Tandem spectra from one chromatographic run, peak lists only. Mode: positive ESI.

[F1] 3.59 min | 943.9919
+++ (> 40 %): 943.9908. ++ (10–40 %): 424.4828 / 902.0021 / 645.5746 / 677.9777 / 601.6005 / 705.2426 / 623.5846 / 340.9625 / 641.2490 / 839.2158 / 217.0498 / 271.1496 / 623.1540 / 693.7973 / 383.1737 / 572.1232 / 506.4588 / 660.2729 / 480.4731 / 635.4868 / 616.5778 / 218.0906 / 229.1180 / 507.5007 / 717.1543 / 911.0574 / 476.1281 / 181.0139 / 922.0090. + (≤ 10 %): 659.0005 / 670.5894 / 731.2885 / 679.0165 / 251.1185 / 395.2044.

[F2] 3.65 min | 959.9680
+++ (> 40 %): 957.9882. ++ (10–40 %): 922.0174 / 688.4836 / 510.5748 / 782.0316 / 722.6586 / 652.0623 / 320.0948 / 856.2805 / 628.1286 / 325.1485 / 327.9297 / 729.1112 / 798.2117 / 718.6216 / 866.2233. + (≤ 10 %): 279.1905 / 325.2442 / 410.1414 / 643.6956 / 634.5244 / 456.1339 / 606.5760 / 751.5248 / 205.0897 / 373.0830 / 592.1208 / 674.1784 / 828.2559 / 557.3066 / 485.2005 / 526.0980 / 716.6250 / 247.0790 / 741.1561 / 768.1221.

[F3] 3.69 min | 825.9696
+++ (> 40 %): 825.9666. ++ (10–40 %): 424.0248 / 671.2458. + (≤ 10 %): 249.1036 / 694.9689 / 675.6981 / 822.0033 / 631.6880 / 214.8367 / 468.1487 / 509.0919 / 469.3094 / 545.0885 / 508.0580 / 710.0010 / 523.1314 / 683.2203 / 576.0268 / 822.4611 / 677.6141 / 391.1260 / 481.2000 / 652.0074 / 269.1862 / 747.5453 / 635.2770 / 535.8151 / 294.1903 / 537.2266 / 564.3093 / 701.1402 / 610.6403 / 661.3612 / 822.4074 / 652.0621 / 535.1631.

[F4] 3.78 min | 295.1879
+++ (> 40 %): 295.1883. ++ (10–40 %): 293.1753 / 225.0451 / 240.0536 / 243.0616 / 204.1113 / 221.1214 / 276.9218 / 216.0002 / 181.1233 / 264.1743 / 202.1070 / 205.1623. + (≤ 10 %): 265.1267 / 208.0844 / 271.1401 / 261.1502 / 247.1507 / 203.0996 / 205.0326.

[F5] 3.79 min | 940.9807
+++ (> 40 %): 940.9937 / 538.8521. ++ (10–40 %): 751.1631 / 743.6370 / 811.5689 / 497.2618 / 737.2186 / 237.1407 / 743.4952 / 483.1358 / 614.7346 / 742.8845 / 492.9197 / 738.9739 / 820.5126 / 573.8839 / 497.1966 / 658.1007 / 500.2570 / 730.0930 / 747.2010 / 756.2697 / 375.1291 / 503.0635 / 784.1313 / 864.2118 / 591.0886 / 890.3102 / 346.1327 / 362.2000 / 480.4929 / 704.3915 / 937.4139 / 615.0492 / 640.6397 / 820.1169.

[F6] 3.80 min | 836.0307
+++ (> 40 %): 808.0035 / 836.0283. ++ (10–40 %): 557.2961 / 703.5579 / 809.0024 / 646.8223 / 516.1203 / 585.5356 / 721.9097 / 249.0754 / 604.2238 / 788.7407 / 518.0407 / 756.3303 / 553.6687 / 516.2238 / 325.1152 / 573.2621 / 600.9380 / 391.0591 / 551.2578 / 522.3052 / 543.9594 / 433.1215 / 618.1021 / 528.0533 / 401.1591 / 341.0901 / 422.2164 / 807.0912 / 398.0926 / 589.2576 / 781.3286 / 435.1251 / 702.0807 / 569.1257.

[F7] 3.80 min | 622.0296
+++ (> 40 %): 622.0309. ++ (10–40 %): 540.0035 / 368.0499 / 421.0521 / 216.0635 / 429.0387 / 577.1239 / 570.1898 / 462.9964 / 376.1653 / 293.1692 / 320.0866 / 210.0355 / 383.2247 / 265.0681 / 337.1324 / 353.9538 / 401.1073 / 408.1640 / 395.4727 / 335.0919 / 465.1730 / 549.2831 / 461.1038 / 407.1686 / 339.1833 / 323.0730 / 390.2859 / 534.0776. + (≤ 10 %): 583.1601 / 205.0453 / 558.1432 / 499.9125 / 592.3087 / 449.2175 / 283.0494.

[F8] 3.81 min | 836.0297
+++ (> 40 %): 808.0035. ++ (10–40 %): 836.0351 / 676.0029 / 566.2104 / 687.7480 / 464.3085 / 626.0639 / 809.0002 / 433.6959 / 559.2988 / 635.0014 / 670.5924 / 233.0470 / 493.0685 / 508.0114 / 587.9443 / 611.6446 / 553.1458 / 496.4469 / 689.6137. + (≤ 10 %): 337.2087 / 465.0952 / 549.1535 / 632.5378 / 239.1031 / 360.1614 / 506.1667 / 606.5469 / 669.1676 / 554.7116 / 680.0580 / 414.1842 / 630.0913 / 341.0376 / 664.3893 / 750.0577.

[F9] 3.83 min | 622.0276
+++ (> 40 %): 622.0258. ++ (10–40 %): 297.2120 / 473.1900 / 517.0544 / 477.9834 / 432.0189 / 280.0850 / 410.3374 / 283.0822 / 494.1460 / 386.2774 / 379.2134 / 419.0898 / 426.2824 / 242.0430 / 392.1546 / 413.9730 / 593.2070 / 348.8753 / 199.1101 / 341.0412 / 595.2932 / 283.1120 / 382.2339 / 418.0645 / 349.0913 / 468.1663 / 510.6728 / 573.3517 / 592.2232 / 540.0070 / 563.2451 / 620.3558 / 411.0793 / 542.2067 / 515.2676.

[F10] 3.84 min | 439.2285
+++ (> 40 %): 439.2325. ++ (10–40 %): 277.1796 / 369.1969. + (≤ 10 %): 262.1706 / 281.0190 / 274.9984 / 295.0615 / 199.1500 / 251.0393 / 185.1418 / 219.0826 / 313.2226 / 173.1366 / 217.9489 / 331.0430 / 198.9673 / 373.0804 / 383.1750 / 223.1309 / 260.1664 / 280.1266 / 437.2488 / 222.1302 / 409.1091 / 330.1646 / 237.1621 / 352.0344 / 405.0392 / 275.0710 / 244.1349 / 279.0846 / 204.2474 / 437.2038 / 162.0993 / 256.0085 / 319.1809.

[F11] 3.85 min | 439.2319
+++ (> 40 %): 439.2286. ++ (10–40 %): 369.1837 / 203.1556. + (≤ 10 %): 197.0099 / 370.1763 / 234.1386 / 202.1129 / 317.2090 / 224.0015 / 246.1673 / 295.0900 / 349.2020 / 390.9818 / 335.2500 / 385.1377 / 219.1163 / 359.1225 / 213.1261 / 237.1233 / 304.1175 / 308.0186 / 285.0838 / 285.1565 / 343.1915 / 211.0667 / 195.1126 / 406.2068 / 319.1739 / 293.1777 / 337.1923 / 356.2235 / 199.0644 / 423.1184 / 301.1687 / 319.0039 / 402.2022.

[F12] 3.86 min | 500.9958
+++ (> 40 %): 499.2091 / 299.0504 / 304.1275 / 391.2439 / 463.2509 / 341.2013 / 431.2473 / 434.1140 / 175.0307 / 362.1825 / 281.1367 / 415.2511 / 452.3172 / 257.1416 / 314.2069 / 243.0898 / 308.1276 / 311.1353 / 484.9264 / 434.2900 / 355.0632 / 435.2485 / 339.1438 / 397.2305 / 485.0826 / 215.1827 / 473.2803 / 224.0724 / 376.1626 / 415.1300 / 493.9288 / 221.0786 / 309.1281 / 379.1453 / 482.1867 / 203.1855.

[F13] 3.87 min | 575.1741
+++ (> 40 %): 575.1739. ++ (10–40 %): 317.1068 / 281.0788 / 332.0871 / 494.9643 / 498.1447 / 433.1661 / 373.9211 / 257.0716 / 303.1226 / 355.6842 / 341.0781 / 264.9846 / 388.0093 / 526.1200 / 474.2421 / 224.1226 / 498.3147 / 531.1962 / 431.7294 / 270.1213 / 255.1455 / 238.1107 / 325.0539 / 351.1043 / 457.1315 / 242.9629 / 307.1495 / 347.1464 / 454.1546 / 366.1368 / 263.1699 / 455.2144 / 479.1167 / 573.2488 / 289.9988.

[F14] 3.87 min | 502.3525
+++ (> 40 %): 502.3564. ++ (10–40 %): 199.1110 / 470.3188 / 259.1566 / 247.1055 / 210.0977 / 229.0810. + (≤ 10 %): 256.0697 / 429.2956 / 431.0194 / 332.0431 / 303.1152 / 458.0792 / 248.9229 / 245.1363 / 382.1571 / 187.0247 / 196.1122 / 471.3302 / 216.0782 / 249.1464 / 241.1009 / 225.0599 / 315.1603 / 407.1908 / 484.3331 / 370.1584 / 234.1379 / 225.0966 / 387.2206 / 204.1734 / 486.3232 / 347.1463 / 346.0198 / 351.1555 / 424.1156.

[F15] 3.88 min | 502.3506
+++ (> 40 %): 502.3464. ++ (10–40 %): 470.3235 / 471.3398 / 309.2199 / 319.1975. + (≤ 10 %): 287.1576 / 452.3199 / 481.2559 / 393.0925 / 384.2251 / 448.1692 / 201.1640 / 371.8009 / 278.1906 / 187.1124 / 449.2567 / 367.1641 / 187.1470 / 270.1902 / 331.1820 / 452.1913 / 216.0691 / 255.1771 / 274.0939 / 312.1020 / 377.2738 / 409.2851 / 267.1597 / 175.1440 / 398.0779 / 469.3267 / 335.2377 / 259.2032 / 309.0129 / 263.1157 / 237.1590.

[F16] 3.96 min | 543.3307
+++ (> 40 %): 543.3280. ++ (10–40 %): 407.0704 / 351.1947. + (≤ 10 %): 452.3064 / 445.2830 / 304.0765 / 515.2145 / 528.2690 / 299.9410 / 357.1007 / 414.4800 / 218.0565 / 294.9788 / 285.0198 / 401.0955 / 302.0023 / 511.0647 / 264.0980 / 289.1264 / 301.1099 / 290.1497 / 351.2265 / 526.2707 / 293.0198 / 468.1551 / 273.0706 / 411.2116 / 294.0727 / 392.7364 / 233.1212 / 237.1689 / 267.0513 / 495.3172 / 508.0285 / 249.1367 / 311.1024.

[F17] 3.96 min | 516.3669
+++ (> 40 %): 516.3693. ++ (10–40 %): 316.0574 / 401.1638 / 213.0849 / 187.1018 / 214.0970 / 365.0530 / 231.1724 / 403.2353 / 189.0902 / 370.6878 / 444.2798 / 263.0800 / 484.3022 / 328.1443 / 485.3488 / 442.2314 / 389.2656 / 346.1656 / 211.1534 / 485.3203 / 484.6680 / 185.1307 / 514.2478 / 246.0480 / 486.2100 / 233.1166 / 257.0998 / 198.0701 / 203.1429 / 361.1309 / 386.4750 / 311.0995 / 330.1961 / 403.2692 / 277.9203.

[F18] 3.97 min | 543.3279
+++ (> 40 %): 543.3259. ++ (10–40 %): 541.3002 / 452.3257 / 365.1139 / 383.1795 / 413.0152 / 415.2715 / 368.1232 / 467.2888 / 368.1938 / 461.2892 / 429.2248 / 317.1519 / 225.1711 / 367.2528 / 369.0293 / 317.0859 / 517.2814. + (≤ 10 %): 499.3431 / 510.2097 / 229.1611 / 318.1494 / 375.1711 / 525.3141 / 259.1699 / 321.0960 / 397.2250 / 349.0791 / 361.2352 / 279.1169 / 448.2189 / 274.8943 / 447.2476 / 537.1701 / 419.1380 / 461.0281.

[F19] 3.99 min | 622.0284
+++ (> 40 %): 622.0320. ++ (10–40 %): 601.2549 / 247.1362 / 392.0551 / 199.0728 / 340.1512 / 503.6971 / 553.2189 / 399.6820 / 283.0025 / 605.1792 / 548.1822 / 589.2018 / 315.0600 / 231.0924 / 431.1828 / 560.0752 / 299.1607 / 307.0461 / 452.2598 / 304.0834 / 368.6753 / 533.2175 / 347.0736 / 349.1253 / 405.1300 / 595.3228 / 317.1689 / 499.2807 / 534.9924 / 553.2656 / 318.1764 / 373.9628 / 562.3180 / 459.2337 / 496.1231.

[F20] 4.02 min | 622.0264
+++ (> 40 %): 622.0306. ++ (10–40 %): 540.0042 / 360.1390 / 433.1555 / 555.2048 / 566.6390 / 558.0542 / 350.9607 / 298.1745 / 327.0072 / 506.1602 / 315.1147 / 486.1053 / 318.0622 / 415.9525 / 267.0780 / 351.1552 / 302.1333 / 363.2168 / 565.1600 / 477.0147 / 366.0284 / 347.0659 / 445.2086 / 545.2595 / 500.9268 / 464.1518 / 591.1644 / 562.7879 / 618.3201 / 246.0458 / 514.9811 / 529.2270. + (≤ 10 %): 457.0228 / 583.2658 / 454.6951.

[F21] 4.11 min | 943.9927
+++ (> 40 %): 943.9860. ++ (10–40 %): 424.9679 / 451.4708 / 599.2052 / 773.9379 / 433.4883 / 681.1477 / 734.6766 / 438.1991 / 483.7776 / 480.4780 / 357.0808 / 365.1090 / 424.4657 / 273.0829 / 483.1778 / 825.3090 / 422.8905 / 906.4971 / 477.5532 / 484.1720 / 618.2712 / 416.1325 / 721.2363 / 429.2055 / 559.3298 / 880.2439. + (≤ 10 %): 439.0846 / 575.2813 / 469.0899 / 722.0504 / 783.1018 / 864.2894 / 331.9784 / 685.3412 / 902.0587.

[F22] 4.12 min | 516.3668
+++ (> 40 %): 516.3679. ++ (10–40 %): 430.2949. + (≤ 10 %): 484.3495 / 249.1452 / 453.3207 / 485.3426 / 452.3117 / 319.0714 / 403.0700 / 273.0623 / 215.0669 / 424.4775 / 434.3091 / 183.1418 / 268.2063 / 232.1956 / 255.1303 / 316.0267 / 185.1301 / 231.1741 / 416.2607 / 187.1496 / 330.1874 / 459.2670 / 173.1355 / 486.3499 / 213.1205 / 282.1891 / 201.1686 / 306.1928 / 443.2854 / 483.3234 / 452.0894 / 499.3399 / 259.0571 / 485.3756.

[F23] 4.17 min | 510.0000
+++ (> 40 %): 442.4879 / 395.4817 / 279.2281 / 237.1835 / 404.4891 / 410.2612 / 249.1193 / 368.9706 / 358.9554 / 386.9892 / 292.1477 / 455.3149 / 508.2696 / 277.2158 / 379.1537 / 349.0852. ++ (10–40 %): 454.9403 / 371.1296 / 264.1318 / 275.1042 / 424.4696 / 386.0948 / 193.1210 / 191.0435 / 251.1435 / 351.2719 / 173.0595 / 318.1910 / 455.2617 / 243.2175 / 363.0780 / 507.5080 / 231.1544 / 417.0238 / 401.9955 / 342.9657.

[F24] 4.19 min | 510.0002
+++ (> 40 %): 279.2305 / 433.4827. ++ (10–40 %): 451.4875 / 442.4913 / 507.3021 / 277.2164 / 241.1029 / 279.0905 / 329.2338 / 207.0633 / 442.9896 / 298.9629 / 464.0600 / 507.2407 / 344.1415 / 479.0003 / 327.1678 / 338.1627 / 395.4806 / 354.2133 / 357.0185 / 195.1166 / 261.2328 / 404.4825 / 427.3169 / 453.1978 / 317.1322 / 328.7583 / 280.2348 / 385.2706 / 507.5014 / 295.1476 / 200.0795 / 342.1622 / 459.2212.

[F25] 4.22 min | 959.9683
+++ (> 40 %): 957.9957. ++ (10–40 %): 614.4524 / 802.1905 / 657.7142 / 762.2778 / 387.1339 / 329.1049 / 811.4899 / 610.5888 / 813.2199 / 850.2576 / 612.8711 / 247.1277 / 295.1587 / 642.6732 / 532.9960 / 885.3425 / 927.1771 / 553.6433 / 739.1095 / 767.6586 / 772.1535 / 451.2649 / 561.2734 / 460.0912 / 657.1507 / 933.3132 / 428.1300 / 481.5593 / 487.3062 / 593.2282 / 640.1384 / 793.9507 / 469.2427 / 865.1244 / 880.1486.

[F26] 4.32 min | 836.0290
+++ (> 40 %): 807.9979 / 836.0344. ++ (10–40 %): 456.0934 / 584.2443 / 606.2156 / 633.1335 / 303.0938 / 762.3435 / 551.8828 / 305.1697 / 647.1431 / 338.1195 / 608.1518 / 259.1639 / 337.1168 / 790.0482 / 520.4965 / 575.5060 / 779.2411 / 687.2830 / 503.1532 / 293.1044 / 311.1530 / 468.8602 / 604.2141 / 581.2127 / 515.0225 / 608.2385. + (≤ 10 %): 336.0458 / 564.0696 / 595.2686 / 439.2021 / 821.2275 / 451.2824 / 598.0270 / 206.0486.

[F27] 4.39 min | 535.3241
+++ (> 40 %): 287.0549. ++ (10–40 %): 535.3162 / 533.2745 / 408.0614 / 188.1252 / 217.1633 / 435.2858 / 469.2916 / 468.1818 / 515.3029 / 199.1505 / 279.1401 / 533.3226 / 459.1539 / 434.2762 / 260.0422 / 317.2234 / 480.2832 / 365.1991 / 203.1413 / 333.2278 / 241.1605 / 380.1026 / 214.1333 / 261.1468 / 263.1299 / 183.1139 / 187.1309 / 403.2472 / 307.1680 / 444.3184 / 419.2814 / 247.1320 / 249.1525 / 393.2783 / 347.2085.

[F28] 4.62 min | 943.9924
+++ (> 40 %): 943.9935. ++ (10–40 %): 750.6688 / 678.8062 / 367.2024 / 902.0035 / 439.2215 / 444.0447 / 549.1136 / 424.4764 / 444.1135 / 571.3745 / 229.1178 / 804.1458 / 303.2270 / 677.9715 / 498.5000 / 449.2541 / 515.1531. + (≤ 10 %): 472.1340 / 549.2886 / 296.1360 / 469.2965 / 705.7396 / 827.2928 / 269.0249 / 299.2273 / 407.1718 / 467.5321 / 708.1221 / 445.9993 / 648.1727 / 668.7806 / 672.3223 / 879.1771 / 912.3717 / 763.3316.

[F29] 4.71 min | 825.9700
+++ (> 40 %): 825.9630. + (≤ 10 %): 460.1607 / 721.2744 / 822.8273 / 542.1135 / 475.2391 / 714.1439 / 510.7033 / 821.9974 / 725.1612 / 669.4370 / 807.4384 / 251.1309 / 669.2158 / 706.2812 / 292.1498 / 465.9622 / 570.1540 / 741.4821 / 285.1907 / 686.7319 / 278.9758 / 594.7979 / 599.2215 / 469.2497 / 563.1577 / 311.0714 / 213.1589 / 369.1994 / 478.0775 / 490.5612 / 592.3312 / 551.2900 / 574.2450 / 723.6520 / 557.9708.

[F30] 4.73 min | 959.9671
+++ (> 40 %): 957.9786. ++ (10–40 %): 545.2034 / 622.7021 / 444.1691 / 369.1969 / 450.2733 / 753.3268 / 863.4778 / 395.4811 / 177.0918 / 484.2764 / 355.9403 / 538.1507 / 645.5402 / 370.2268 / 723.8914 / 850.9185 / 313.0709 / 730.6240 / 473.2490 / 686.2419 / 810.2521 / 447.2898 / 958.0829 / 563.0836 / 455.0523 / 602.3873 / 363.1823 / 545.7691 / 630.2861 / 668.1887 / 542.3464 / 845.4091 / 892.2410 / 592.9998 / 413.3408.

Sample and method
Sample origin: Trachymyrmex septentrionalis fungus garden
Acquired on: maXis
Method: C18 reversed phase, ESI, maXis Q-TOF
Material: fungus garden
Extract: dichloromethane/methanol
Project: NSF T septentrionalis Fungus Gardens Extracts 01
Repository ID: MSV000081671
